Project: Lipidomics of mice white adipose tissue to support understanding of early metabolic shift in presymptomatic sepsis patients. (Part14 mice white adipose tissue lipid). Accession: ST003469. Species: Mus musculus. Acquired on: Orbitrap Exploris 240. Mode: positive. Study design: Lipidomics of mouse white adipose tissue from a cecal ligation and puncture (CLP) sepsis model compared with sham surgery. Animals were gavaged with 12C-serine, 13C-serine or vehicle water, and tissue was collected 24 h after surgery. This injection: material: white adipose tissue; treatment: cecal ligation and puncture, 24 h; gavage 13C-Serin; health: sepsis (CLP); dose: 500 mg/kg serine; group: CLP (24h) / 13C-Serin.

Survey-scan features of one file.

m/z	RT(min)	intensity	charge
705.486	10.57	6.1e5	-
703.215	10.57	4.2e5	-
965.251	10.58	3.1e6	1
1039.315	10.58	2.9e6	-
203.086	10.58	2.7e6	-
299.062	10.58	2.5e6	1
684.556	10.58	2.1e6	1
268.978	10.58	1.8e6	-
999.115	10.58	1.5e6	1
1012.304	10.58	1.5e6	-
308.026	10.58	1.1e6	-
752.563	10.58	9.1e5	-
508.582	10.58	8.3e5	-
835.274	10.58	7.0e5	-
613.512	10.58	7.0e5	-
1007.233	10.58	6.6e5	-
611.535	10.58	6.1e5	-
373.098	10.58	4.5e5	-
248.059	10.58	3.3e5	-
999.426	10.59	3.5e6	1
964.252	10.59	2.9e6	-
359.029	10.59	2.9e6	1
285.010	10.59	1.3e6	-
746.626	10.59	8.1e5	-
225.043	10.59	8.1e5	-
357.067	10.59	5.6e5	-
227.447	10.59	5.5e5	-
288.922	10.59	3.6e5	-
999.180	10.60	3.2e6	1
999.465	10.60	1.3e6	-
1014.304	10.60	1.1e6	-
429.089	10.60	9.0e5	-
249.576	10.60	8.6e5	-
445.120	10.60	8.1e5	-
1205.979	10.60	8.1e5	-
683.491	10.60	7.1e5	-
341.018	10.60	6.1e5	-
806.503	10.60	4.2e5	-
963.253	10.61	2.6e6	-
751.561	10.61	1.5e6	-
356.070	10.61	9.9e5	-
689.512	10.61	8.4e5	-
297.083	10.61	7.0e5	-
281.051	10.61	6.8e5	-
721.507	10.61	6.5e5	-
249.826	10.61	6.5e5	-
250.076	10.61	6.4e5	-
301.058	10.61	5.6e5	-
227.022	10.61	5.4e5	-
250.068	10.61	5.3e5	-
812.518	10.61	5.2e5	-
372.102	10.61	5.1e5	-
775.604	10.61	4.4e5	-
999.399	10.62	2.5e6	1
999.503	10.62	6.6e5	-
1292.904	10.62	6.2e5	-
841.645	10.62	4.6e5	-
1275.927	10.63	2.5e6	1
790.536	10.63	2.1e6	-
415.037	10.63	5.3e5	-
786.649	10.63	5.0e5	-
750.559	10.64	3.3e6	-
703.413	10.64	7.4e5	-
694.496	10.64	7.2e5	1
778.590	10.64	6.7e5	-
1342.927	10.65	1.2e6	1
1291.902	10.65	6.2e5	-
748.545	10.65	4.0e5	-
848.515	10.65	3.0e5	-
1399.993	10.66	3.7e6	1
736.628	10.66	6.3e5	-
892.294	10.66	3.3e5	-
809.587	10.66	3.1e5	-
706.495	10.67	2.4e6	1
686.440	10.67	2.3e6	1
1013.305	10.67	1.1e6	-
1371.962	10.67	5.3e5	-
1048.201	10.69	9.4e5	-
926.265	10.70	7.0e5	-
766.540	10.70	3.5e5	-
748.585	10.72	9.5e5	1
796.622	10.73	3.8e5	-
388.254	10.73	3.0e5	-
794.570	10.74	1.3e6	1
610.625	10.74	4.9e5	1
537.535	10.74	4.9e5	-
1012.262	10.80	8.2e5	1
1042.303	10.83	6.0e5	-
540.535	10.86	5.7e5	1
1040.307	10.87	5.8e5	-
1043.291	10.87	3.6e5	-
1041.305	10.88	6.4e5	-
1042.332	10.93	3.6e5	-
707.482	10.94	5.5e5	-
716.433	10.95	6.3e5	-
769.454	10.96	7.5e5	1
613.481	10.97	2.4e6	-
1229.987	10.97	9.9e5	1
591.498	10.97	9.6e5	-
761.585	10.97	3.5e5	-
824.617	10.98	6.3e5	1
677.555	10.98	5.5e5	-
1107.168	10.98	5.2e5	-
1317.975	10.98	3.7e5	-
701.465	10.99	2.2e6	1
910.218	10.99	9.4e5	1
203.081	10.99	8.0e5	-
1104.171	10.99	7.1e5	1
279.232	10.99	6.5e5	-
817.193	10.99	5.1e5	-
704.213	10.99	4.2e5	-
730.483	10.99	4.1e5	-
678.549	11.00	2.0e6	1
1362.062	11.00	1.6e6	-
636.572	11.00	9.5e5	-
839.217	11.00	5.9e5	-
573.487	11.00	5.6e5	-
665.458	11.00	5.5e5	-
335.258	11.00	5.1e5	-
339.290	11.00	4.7e5	-
597.528	11.00	4.5e5	-
852.250	11.00	4.1e5	-
592.501	11.00	4.1e5	-
641.468	11.00	3.6e5	-
643.506	11.00	2.8e5	-
203.086	11.01	1.6e6	-
601.511	11.01	1.2e6	-
862.253	11.01	6.8e5	1
745.590	11.01	6.3e5	-
818.193	11.01	5.9e5	1
227.449	11.01	4.5e5	-
776.237	11.01	3.5e5	-
258.097	11.01	2.7e5	-
648.555	11.03	1.8e6	1
1048.201	11.03	1.7e6	1
836.614	11.03	1.2e6	1
1106.170	11.03	8.5e5	-
263.237	11.03	5.5e5	-
676.625	11.03	4.7e5	-
670.241	11.03	3.9e5	-
1361.061	11.04	2.1e6	-
1488.102	11.04	1.8e6	1
1363.068	11.04	8.7e5	-
692.609	11.04	7.4e5	-
603.536	11.04	4.2e5	-
635.571	11.05	2.9e6	-
642.505	11.05	1.7e6	-
639.523	11.05	1.2e6	1
794.607	11.05	1.0e6	1
596.525	11.05	8.5e5	-
828.505	11.05	5.0e5	-
717.435	11.05	3.4e5	-
678.592	11.06	1.9e6	-
766.536	11.06	1.7e6	1
675.566	11.06	8.3e5	-
639.564	11.06	6.7e5	-
238.099	11.06	4.6e5	-
771.572	11.06	4.4e5	-
754.564	11.06	4.2e5	-
1047.203	11.07	2.7e6	-
878.246	11.08	9.9e5	-
300.144	11.08	8.7e5	-
683.502	11.08	4.5e5	-
1160.232	11.08	4.3e5	1
744.262	11.08	2.8e5	-
879.247	11.09	1.1e6	1
236.167	11.09	3.6e5	-
1163.230	11.09	3.2e5	-
752.559	11.10	2.8e6	1
819.279	11.11	2.7e5	-
1102.266	11.12	1.6e6	1
601.480	11.13	3.6e5	-
770.568	11.16	8.4e5	-
1040.327	11.16	4.0e5	1
671.188	11.17	9.0e5	-
723.532	11.18	3.7e5	-
672.186	11.19	6.7e5	1
774.253	11.20	1.4e6	1
670.187	11.20	1.3e6	-
972.203	11.21	3.7e5	1
1074.234	11.22	7.6e5	1
968.206	11.23	1.1e6	1
746.606	11.25	2.3e6	1
1100.266	11.25	1.5e6	-
1072.234	11.25	8.9e5	1
1086.249	11.25	3.5e5	-
1101.266	11.29	1.7e6	-
1104.263	11.29	6.4e5	-
1087.251	11.29	3.5e5	1
824.616	11.37	8.2e5	1
1148.306	11.37	2.8e5	1
851.252	11.43	3.6e5	-
819.192	11.49	5.3e5	1
855.150	11.50	8.4e5	1
876.267	11.50	2.9e5	1
712.289	11.51	2.5e6	1
862.251	11.51	1.4e6	1
817.193	11.52	6.9e5	1
710.572	11.52	4.7e5	1
684.557	11.56	6.7e5	1
596.525	11.59	1.9e6	1
601.480	11.59	9.0e5	1
617.454	11.59	6.1e5	1
1058.256	11.60	3.9e5	-
624.556	11.61	3.2e5	1
1059.257	11.63	3.8e5	1
796.622	11.65	6.2e5	-
984.237	11.68	1.2e6	1
772.621	11.68	3.2e5	1
700.588	11.68	2.7e5	1
679.470	11.70	7.5e5	-
686.572	11.70	5.1e5	1
658.541	11.71	2.2e6	1
663.496	11.71	1.0e6	1
774.253	11.73	1.2e6	-
775.254	11.73	9.8e5	1
797.625	11.73	2.9e5	-
662.565	11.79	4.8e5	-
1100.266	11.80	9.4e5	1
665.512	11.82	1.5e6	1
681.485	11.82	1.3e6	1
688.588	11.82	9.3e5	1
702.601	11.83	4.5e5	1
1044.204	11.84	2.9e6	-
1046.203	11.84	2.8e6	1
702.544	11.84	2.5e6	1
1086.249	11.84	2.8e5	-
1072.234	11.89	6.8e5	1
794.569	11.89	4.3e5	1
1045.204	11.90	2.9e6	-
1048.201	11.90	1.1e6	1
770.569	11.91	8.7e5	1
622.541	11.95	2.0e6	1
627.496	11.95	9.8e5	1
643.470	11.95	7.2e5	1
684.556	11.98	1.5e6	1
712.588	11.98	4.8e5	1
650.572	11.98	4.5e5	-
689.512	12.02	7.8e5	1
705.486	12.02	6.2e5	1
1190.316	12.02	2.9e5	1
1134.254	12.03	3.7e5	1
634.541	12.04	1.5e6	1
838.632	12.08	8.2e5	1
774.540	12.09	4.3e5	1
812.616	12.09	3.0e5	-
728.230	12.11	3.2e5	1
788.269	12.13	7.4e5	1
1012.268	12.16	2.0e6	1
563.465	12.16	5.6e5	1
728.559	12.16	4.4e5	1
785.653	12.18	8.8e5	1
772.621	12.18	8.0e5	1
1005.167	12.18	5.4e5	1
1040.298	12.21	8.5e5	1
1026.281	12.21	7.1e5	1
778.575	12.22	6.6e5	1
758.570	12.22	3.7e5	-
908.239	12.25	2.1e6	1
782.570	12.25	4.3e5	1
1072.234	12.27	7.2e5	1
1100.266	12.31	1.2e6	1
1044.203	12.32	3.0e6	1
740.265	12.34	9.9e5	1
1134.254	12.37	8.0e5	1
610.221	12.40	9.0e5	1
1190.316	12.41	3.9e5	1
650.536	12.42	4.1e5	1
834.261	12.50	3.4e5	-
567.498	12.56	4.0e5	-
1010.325	12.56	2.8e5	1
938.284	12.58	4.6e5	-
668.263	12.59	1.7e6	1
612.557	12.59	1.2e6	1
940.283	12.59	4.2e5	1
313.274	12.59	3.6e5	-
605.454	12.60	3.5e6	-
950.360	12.60	2.1e6	1
1072.235	12.60	4.8e5	-
919.309	12.60	4.0e5	-
730.566	12.60	3.1e5	-
651.451	12.60	3.1e5	-
627.576	12.60	3.0e5	-
640.587	12.60	2.9e5	1
953.360	12.60	2.9e5	-
355.070	12.62	6.1e5	1
1073.237	12.62	5.9e5	-
648.556	12.62	4.5e5	1
939.285	12.62	4.1e5	-
671.264	12.62	2.9e5	1
1155.971	12.63	1.8e6	1
899.296	12.63	8.4e5	1
893.207	12.63	4.5e5	-
268.978	12.63	2.8e5	-
948.361	12.64	3.0e6	1
549.488	12.64	1.8e6	1
606.458	12.64	1.5e6	1
1100.266	12.64	1.2e6	-
933.324	12.64	7.8e5	-
626.572	12.64	7.3e5	-
635.544	12.64	5.5e5	-
893.184	12.64	4.7e5	1
817.213	12.64	4.2e5	1
311.258	12.64	2.8e5	-
1086.249	12.64	2.8e5	1
728.559	12.65	2.0e6	1
1048.200	12.65	6.2e5	-
299.062	12.65	5.4e5	-
359.028	12.65	4.2e5	1
915.229	12.65	3.6e5	1
676.587	12.65	2.9e5	-
934.341	12.66	1.3e6	1
639.496	12.66	8.2e5	1
1074.233	12.66	5.2e5	1
754.575	12.66	3.5e5	-
792.629	12.66	2.8e5	-
202.078	12.67	2.4e6	1
1044.204	12.67	1.4e6	1
1101.267	12.67	1.3e6	1
634.541	12.67	1.3e6	-
815.213	12.67	6.3e5	1
655.468	12.67	5.4e5	-
203.086	12.67	4.8e5	-
894.206	12.67	3.0e5	-
892.183	12.68	5.6e5	-
892.206	12.68	5.2e5	-
937.346	12.68	4.5e5	-
872.569	12.68	3.7e5	1
833.651	12.68	2.9e5	1
810.599	12.69	1.7e6	-
913.234	12.69	9.9e5	1
656.473	12.70	2.9e5	-
662.571	12.71	4.3e5	1
785.653	12.72	2.5e6	-
811.602	12.72	7.9e5	-
787.660	12.72	4.5e5	-
826.572	12.72	2.8e5	-
758.569	12.75	9.6e5	1
786.657	12.76	1.4e6	-
964.301	12.77	1.9e6	1
707.500	12.77	3.6e5	-
691.528	12.78	5.5e5	1
686.572	12.79	1.1e6	1
656.525	12.82	3.4e5	-
714.603	12.83	3.5e5	1
689.589	12.83	3.0e5	-
818.279	12.87	1.7e6	-
991.187	12.87	4.0e5	1
1046.294	12.87	3.6e5	1
1044.297	12.88	2.0e6	-
742.196	12.88	1.2e6	-
821.278	12.88	5.4e5	-
990.186	12.88	3.6e5	-
1009.164	12.88	2.7e5	1
743.194	12.89	9.5e5	1
682.487	12.89	3.5e5	-
688.586	12.90	6.2e5	-
1043.298	12.91	3.4e6	-
741.195	12.91	1.7e6	-
819.280	12.91	1.2e6	1
1045.296	12.91	8.8e5	-
665.510	12.92	1.2e6	1
681.484	12.92	9.5e5	-
660.556	12.93	2.6e6	1
796.585	12.96	1.0e6	-
666.603	12.98	5.3e5	-
311.258	13.00	5.9e5	1
668.263	13.00	4.3e5	1
548.540	13.04	3.8e5	1
566.551	13.05	7.1e5	1
776.232	13.07	3.2e5	1
1010.325	13.07	2.9e5	-
1005.167	13.08	1.0e6	1
991.185	13.08	9.0e5	1
990.188	13.08	6.8e5	-
838.632	13.08	4.9e5	-
723.533	13.08	3.6e5	-
1026.283	13.10	2.4e6	1
681.510	13.10	1.6e6	1
704.582	13.10	1.5e6	1
697.481	13.10	1.1e6	1
718.599	13.10	9.4e5	1
732.614	13.10	9.3e5	1
708.511	13.10	9.0e5	1
877.160	13.10	4.9e5	1
707.500	13.10	4.1e5	-
967.211	13.11	1.2e6	-
1073.236	13.11	1.1e6	1
691.528	13.11	1.1e6	1
1072.234	13.11	1.0e6	-
970.208	13.11	9.3e5	1
1086.249	13.11	6.8e5	1
1011.251	13.11	5.1e5	-
1010.252	13.11	4.8e5	-
1164.290	13.11	3.0e5	1
968.210	13.12	1.7e6	-
1104.265	13.12	1.5e6	1
1160.232	13.12	5.8e5	-
864.645	13.12	5.4e5	-
791.581	13.12	3.9e5	-
